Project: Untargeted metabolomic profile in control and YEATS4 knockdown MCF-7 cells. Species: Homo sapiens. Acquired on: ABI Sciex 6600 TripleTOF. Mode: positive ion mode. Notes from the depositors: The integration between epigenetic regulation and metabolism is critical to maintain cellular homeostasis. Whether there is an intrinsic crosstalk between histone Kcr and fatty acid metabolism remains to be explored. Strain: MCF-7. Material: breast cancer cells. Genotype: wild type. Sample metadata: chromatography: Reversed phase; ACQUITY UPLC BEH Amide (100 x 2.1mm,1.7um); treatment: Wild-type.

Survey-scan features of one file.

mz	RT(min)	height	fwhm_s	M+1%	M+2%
1086.005	7.49	1.3e3	3	-	-
170.098	7.51	9.8e3	4	-	-
243.035	7.51	4.4e3	6	-	-
259.123	7.51	2.2e3	26	-	-
405.213	7.51	1.6e3	3	-	-
804.466	7.51	1.5e3	5	-	-
772.420	7.51	1.4e3	4	-	-
261.047	7.52	8.3e3	7	-	-
225.025	7.52	3.0e3	5	-	-
466.131	7.52	2.7e3	3	-	-
783.933	7.52	1.5e3	4	-	-
127.042	7.53	3.3e3	6	-	-
304.109	7.53	1.9e3	4	-	-
278.075	7.53	1.8e3	8	-	-
684.231	7.53	1.3e3	6	-	-
340.041	7.54	6.1e3	6	16	-
235.100	7.54	2.0e3	15	-	-
744.076	7.54	2.0e3	3	-	-
150.032	7.54	1.6e3	13	-	-
722.090	7.55	1.4e4	4	24	9
1178.153	7.55	1.1e4	3	42	34
307.044	7.55	4.6e3	3	-	-
325.057	7.55	4.2e3	4	-	-
625.030	7.55	2.6e3	6	-	-
716.998	7.55	2.2e3	4	-	-
1008.120	7.55	2.1e3	4	-	-
828.078	7.55	2.0e3	3	-	-
1007.060	7.55	1.9e3	3	-	-
809.049	7.56	1.4e4	3	25	-
619.012	7.56	9.0e3	4	23	-
1183.115	7.56	7.6e3	3	40	-
292.994	7.56	4.6e3	2	-	-
826.072	7.56	4.5e3	3	-	-
1002.116	7.56	4.4e3	3	-	-
985.091	7.56	3.5e3	3	-	-
274.980	7.56	2.7e3	3	-	-
803.143	7.56	2.4e3	4	-	-
1161.125	7.56	2.2e3	2	-	-
786.123	7.57	4.8e3	4	32	-
555.131	7.57	1.5e3	7	-	-
338.090	7.58	6.2e3	6	-	-
353.137	7.58	5.0e3	12	-	-
947.216	7.58	3.6e3	4	43	37
969.192	7.58	2.1e3	6	-	-
1151.245	7.58	1.6e3	4	163	-
429.055	7.59	5.8e3	7	-	-
71.075	7.59	5.6e3	2	-	-
71.953	7.59	3.0e3	2	-	-
470.165	7.59	1.6e3	7	-	-
360.046	7.60	6.0e3	2	-	-
536.188	7.60	2.8e3	16	-	-
587.246	7.60	2.1e3	3	-	-
587.116	7.60	2.1e3	6	-	-
532.163	7.60	2.0e3	15	-	-
528.149	7.61	8.6e3	2	-	-
505.163	7.61	2.7e3	4	-	-
244.048	7.61	1.8e3	9	-	-
588.244	7.61	1.7e3	2	-	-
686.130	7.61	1.6e3	16	-	-
537.186	7.61	1.6e3	13	-	-
118.924	7.61	1.4e3	9	-	-
104.110	7.62	1.3e4	16	8	-
339.121	7.62	4.5e3	12	-	-
962.435	7.62	3.4e3	3	-	-
595.146	7.62	1.8e3	8	-	-
547.154	7.62	1.5e3	9	-	-
244.173	7.62	1.5e3	6	-	-
307.095	7.62	1.5e3	4	-	-
261.256	7.62	1.5e3	6	-	-
583.176	7.62	1.5e3	5	-	-
1150.916	7.62	1.5e3	4	-	-
611.127	7.63	6.2e3	14	-	-
203.055	7.63	3.5e3	9	-	-
764.133	7.63	3.2e3	3	-	-
184.927	7.63	2.2e3	2	-	-
395.092	7.63	1.4e3	5	-	-
592.188	7.64	4.2e3	10	43	-
451.158	7.64	2.6e3	10	-	-
189.168	7.64	1.8e3	4	-	-
198.094	7.64	1.8e3	6	-	-
283.053	7.64	1.8e3	12	-	-
449.114	7.64	1.6e3	4	-	-
329.015	7.64	1.4e3	5	-	-
452.303	7.64	1.4e3	7	-	-
364.718	7.65	5.1e3	2	-	-
665.145	7.65	4.3e3	3	48	-
911.993	7.65	2.8e3	3	-	-
847.217	7.65	2.1e3	11	-	-
610.326	7.65	2.0e3	2	-	-
513.159	7.65	1.8e3	7	-	-
409.114	7.65	1.8e3	4	-	-
794.209	7.65	1.8e3	11	-	-
62.965	7.65	1.6e3	15	-	-
204.093	7.65	1.4e3	9	-	-
80.975	7.66	5.9e3	7	-	-
767.232	7.66	3.1e3	3	-	-
606.140	7.66	2.6e3	3	-	-
645.353	7.66	2.3e3	4	-	-
572.219	7.66	2.1e3	7	-	-
449.107	7.66	1.9e3	7	-	-
